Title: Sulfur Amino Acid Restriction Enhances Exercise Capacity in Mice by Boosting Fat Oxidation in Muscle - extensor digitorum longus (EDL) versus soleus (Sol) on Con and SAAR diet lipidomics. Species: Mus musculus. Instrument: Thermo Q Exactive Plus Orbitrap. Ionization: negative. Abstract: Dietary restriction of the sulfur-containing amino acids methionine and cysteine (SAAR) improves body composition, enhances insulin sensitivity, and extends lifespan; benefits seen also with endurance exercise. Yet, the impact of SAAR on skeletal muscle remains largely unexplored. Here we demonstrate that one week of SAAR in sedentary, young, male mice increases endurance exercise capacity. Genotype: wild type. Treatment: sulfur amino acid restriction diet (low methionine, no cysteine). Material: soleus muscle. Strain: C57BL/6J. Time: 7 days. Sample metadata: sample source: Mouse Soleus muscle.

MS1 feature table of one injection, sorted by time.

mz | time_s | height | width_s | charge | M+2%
533.421 | 826 | 5.6e5 | 8 | 1 | -
798.606 | 826 | 2.2e5 | 6 | - | -
577.447 | 827 | 1.2e6 | 11 | 1 | 9
522.358 | 827 | 1.0e6 | 10 | 1 | -
679.625 | 827 | 5.8e5 | 22 | 1 | -
836.559 | 827 | 4.3e5 | 7 | 1 | -
509.294 | 827 | 2.0e5 | 7 | - | -
446.327 | 827 | 1.9e5 | 7 | - | -
867.416 | 827 | 1.7e5 | 7 | - | -
637.541 | 827 | 1.6e5 | 11 | - | -
740.514 | 828 | 7.1e5 | 12 | 1 | -
872.581 | 828 | 5.2e5 | 17 | 1 | -
971.626 | 828 | 2.6e5 | 7 | 1 | -
715.599 | 830 | 1.1e6 | 6 | 1 | -
866.370 | 830 | 4.0e5 | 12 | - | -
551.504 | 830 | 1.6e5 | 21 | - | -
908.558 | 830 | 1.6e5 | 6 | - | -
894.583 | 830 | 1.5e5 | 7 | 1 | -
735.649 | 830 | 1.5e5 | 7 | - | -
616.445 | 830 | 1.4e5 | 8 | - | -
762.635 | 831 | 5.9e5 | 11 | 1 | -
802.563 | 831 | 5.3e5 | 15 | - | -
815.831 | 831 | 3.6e5 | 12 | - | -
292.025 | 831 | 2.9e5 | 15 | - | -
659.597 | 831 | 2.0e5 | 21 | - | -
834.566 | 831 | 1.8e5 | 17 | 1 | -
731.346 | 831 | 1.4e5 | 7 | - | -
758.959 | 831 | 1.3e5 | 11 | - | -
341.270 | 832 | 4.8e5 | 11 | - | -
593.441 | 832 | 3.6e5 | 19 | 1 | -
839.533 | 832 | 1.4e5 | 8 | - | -
787.656 | 834 | 4.1e5 | 14 | - | -
766.538 | 834 | 3.6e5 | 10 | - | -
535.400 | 834 | 1.6e5 | 4 | - | -
676.986 | 834 | 1.3e5 | 39 | - | -
725.641 | 835 | 9.6e5 | 12 | - | -
607.566 | 835 | 5.3e5 | 14 | 1 | -
709.647 | 835 | 4.2e5 | 12 | 1 | -
692.324 | 835 | 3.3e5 | 12 | - | -
777.696 | 835 | 2.4e5 | 15 | - | -
249.150 | 835 | 2.1e5 | 24 | - | -
395.389 | 837 | 1.0e6 | 57 | 1 | -
220.147 | 837 | 9.5e5 | 14 | - | -
751.695 | 837 | 8.3e5 | 15 | - | -
775.619 | 837 | 7.3e5 | 11 | 1 | -
983.875 | 837 | 6.3e5 | 11 | 1 | -
513.489 | 837 | 6.0e5 | 11 | 1 | -
789.637 | 837 | 6.0e5 | 11 | - | -
898.576 | 837 | 5.8e5 | 21 | - | -
773.641 | 837 | 5.0e5 | 12 | - | -
750.510 | 837 | 4.7e5 | 6 | 1 | -
647.597 | 837 | 4.4e5 | 25 | 1 | -
822.565 | 837 | 4.4e5 | 14 | 1 | -
693.640 | 837 | 4.2e5 | 12 | 1 | -
955.845 | 837 | 4.0e5 | 12 | 1 | -
437.342 | 837 | 3.8e5 | 10 | - | -
800.525 | 837 | 3.6e5 | 7 | - | -
967.882 | 837 | 3.5e5 | 11 | 1 | -
439.358 | 837 | 3.4e5 | 10 | - | -
752.274 | 837 | 3.4e5 | 15 | - | -
449.254 | 837 | 3.4e5 | 12 | - | -
803.566 | 837 | 3.1e5 | 11 | - | -
939.850 | 837 | 3.1e5 | 12 | 1 | -
487.327 | 837 | 3.0e5 | 12 | - | -
465.307 | 837 | 2.8e5 | 8 | - | -
234.976 | 837 | 2.6e5 | 7 | - | -
801.637 | 837 | 2.5e5 | 11 | 1 | -
791.413 | 837 | 2.4e5 | 7 | - | -
691.625 | 837 | 2.3e5 | 17 | - | -
778.537 | 837 | 2.3e5 | 14 | - | -
771.625 | 837 | 2.3e5 | 10 | - | -
801.564 | 837 | 2.2e5 | 11 | - | -
603.441 | 837 | 2.1e5 | 11 | - | -
808.386 | 837 | 2.0e5 | 10 | - | -
481.463 | 837 | 2.0e5 | 33 | - | -
793.693 | 837 | 1.9e5 | 11 | - | -
553.483 | 837 | 1.9e5 | 10 | - | -
493.462 | 837 | 1.7e5 | 28 | - | -
281.176 | 837 | 1.7e5 | 10 | - | -
651.594 | 837 | 1.7e5 | 19 | - | -
299.259 | 837 | 1.7e5 | 8 | - | -
807.707 | 837 | 1.5e5 | 24 | - | -
753.700 | 837 | 1.4e5 | 14 | - | -
806.534 | 838 | 1.1e6 | 6 | 1 | -
696.498 | 838 | 1.1e6 | 7 | 1 | -
503.371 | 838 | 1.1e6 | 7 | 1 | -
824.558 | 838 | 9.8e5 | 8 | 1 | 38
489.356 | 838 | 9.8e5 | 8 | 1 | -
732.497 | 838 | 9.4e5 | 18 | 1 | -
265.148 | 838 | 8.6e5 | 8 | - | -
867.549 | 838 | 8.1e5 | 7 | 1 | 18
665.609 | 838 | 7.7e5 | 10 | 1 | -
804.552 | 838 | 6.5e5 | 4 | - | -
337.236 | 838 | 6.5e5 | 6 | - | -
365.267 | 838 | 6.0e5 | 7 | - | -
533.384 | 838 | 5.9e5 | 7 | - | -
421.405 | 838 | 5.6e5 | 8 | - | -
922.578 | 838 | 4.9e5 | 11 | 1 | 37
787.621 | 838 | 4.7e5 | 10 | 1 | -
937.607 | 838 | 4.7e5 | 8 | - | -
912.553 | 838 | 4.4e5 | 6 | - | -
726.508 | 838 | 4.2e5 | 8 | 1 | -
712.491 | 838 | 3.6e5 | 4 | - | -
780.558 | 838 | 3.6e5 | 7 | - | -
705.642 | 838 | 3.6e5 | 15 | 1 | -
820.551 | 838 | 3.4e5 | 10 | - | -
341.109 | 838 | 3.3e5 | 8 | - | -
242.176 | 838 | 3.2e5 | 7 | - | -
502.375 | 838 | 3.0e5 | 6 | - | -
831.646 | 838 | 3.0e5 | 7 | - | -
488.360 | 838 | 2.9e5 | 6 | - | -
761.496 | 838 | 2.8e5 | 6 | - | -
846.566 | 838 | 2.8e5 | 8 | - | -
749.668 | 838 | 2.7e5 | 26 | 1 | -
497.359 | 838 | 2.6e5 | 7 | - | -
782.571 | 838 | 2.5e5 | 8 | - | -
231.087 | 838 | 2.4e5 | 10 | - | -
309.173 | 838 | 2.4e5 | 8 | - | -
767.543 | 838 | 2.2e5 | 8 | - | -
815.650 | 838 | 2.2e5 | 10 | - | -
285.207 | 838 | 2.1e5 | 15 | - | -
621.547 | 838 | 2.1e5 | 11 | - | -
875.597 | 838 | 2.0e5 | 7 | - | -
467.410 | 838 | 2.0e5 | 14 | - | -
507.478 | 838 | 1.8e5 | 40 | - | -
215.092 | 838 | 1.8e5 | 22 | - | -
395.244 | 838 | 1.8e5 | 14 | - | -
794.630 | 838 | 1.7e5 | 7 | - | -
495.441 | 838 | 1.7e5 | 8 | - | -
445.369 | 838 | 1.7e5 | 12 | - | -
519.347 | 838 | 1.7e5 | 14 | - | -
803.651 | 838 | 1.7e5 | 15 | - | -
245.103 | 838 | 1.6e5 | 11 | - | -
689.648 | 838 | 1.4e5 | 15 | - | -
849.717 | 838 | 1.4e5 | 8 | - | -
567.499 | 838 | 1.3e5 | 14 | - | -
691.557 | 839 | 9.5e5 | 10 | 1 | 33
997.867 | 839 | 9.5e5 | 8 | 1 | 34
830.534 | 839 | 8.3e5 | 7 | - | -
797.603 | 839 | 7.6e5 | 15 | 1 | -
823.622 | 839 | 6.4e5 | 21 | 1 | -
577.556 | 839 | 6.3e5 | 14 | 1 | -
754.667 | 839 | 6.1e5 | 10 | 1 | -
745.530 | 839 | 5.7e5 | 4 | - | -
597.328 | 839 | 4.9e5 | 11 | 1 | -
649.615 | 839 | 4.8e5 | 11 | - | -
972.591 | 839 | 4.2e5 | 8 | 1 | -
751.578 | 839 | 4.1e5 | 15 | - | -
876.578 | 839 | 3.4e5 | 18 | 1 | -
594.510 | 839 | 3.2e5 | 12 | - | -
838.566 | 839 | 3.2e5 | 10 | - | -
717.570 | 839 | 2.9e5 | 8 | - | -
819.548 | 839 | 2.9e5 | 10 | - | -
848.543 | 839 | 2.8e5 | 8 | - | -
465.431 | 839 | 2.7e5 | 24 | - | -
844.550 | 839 | 2.6e5 | 8 | 1 | -
949.767 | 839 | 2.2e5 | 7 | - | -
733.565 | 839 | 2.2e5 | 18 | - | -
671.584 | 839 | 2.1e5 | 7 | - | -
698.604 | 839 | 2.1e5 | 21 | - | -
995.781 | 839 | 2.1e5 | 10 | - | -
665.643 | 839 | 2.1e5 | 4 | - | -
675.630 | 839 | 1.9e5 | 6 | - | -
503.411 | 839 | 1.9e5 | 6 | - | -
819.708 | 839 | 1.8e5 | 8 | - | -
436.206 | 839 | 1.7e5 | 12 | - | -
815.337 | 839 | 1.7e5 | 8 | - | -
754.273 | 839 | 1.7e5 | 8 | - | -
353.200 | 839 | 1.6e5 | 10 | - | -
659.548 | 839 | 1.5e5 | 8 | - | -
708.623 | 839 | 1.4e5 | 8 | - | -
259.119 | 839 | 1.3e5 | 17 | - | -
813.596 | 841 | 1.1e6 | 29 | 1 | -
718.574 | 841 | 1.0e6 | 17 | - | -
839.618 | 841 | 9.7e5 | 25 | - | -
924.596 | 841 | 4.3e5 | 15 | 1 | -
663.629 | 841 | 3.0e5 | 18 | - | -
778.596 | 841 | 3.0e5 | 18 | - | -
716.299 | 841 | 2.9e5 | 8 | - | -
309.101 | 841 | 2.8e5 | 18 | - | -
223.028 | 841 | 2.6e5 | 10 | - | -
340.203 | 841 | 2.4e5 | 11 | - | -
965.762 | 841 | 2.2e5 | 25 | - | -
828.574 | 841 | 2.1e5 | 15 | - | -
893.564 | 841 | 2.1e5 | 12 | - | -
460.330 | 841 | 2.1e5 | 22 | - | -
533.421 | 842 | 1.0e6 | 10 | - | -
745.407 | 842 | 3.1e5 | 8 | 1 | -
862.561 | 842 | 2.2e5 | 19 | - | -
846.600 | 842 | 2.1e5 | 22 | - | -
765.183 | 842 | 1.9e5 | 8 | - | -
615.441 | 844 | 6.3e5 | 26 | 1 | -
871.624 | 844 | 6.2e5 | 12 | 1 | 23
764.169 | 844 | 4.9e5 | 10 | - | -
948.591 | 844 | 4.5e5 | 22 | 1 | -
601.427 | 844 | 4.5e5 | 15 | 1 | -
327.233 | 844 | 3.5e5 | 15 | 1 | -
991.492 | 844 | 3.5e5 | 6 | 1 | -
825.635 | 844 | 3.1e5 | 12 | - | -
793.628 | 844 | 2.5e5 | 12 | - | -
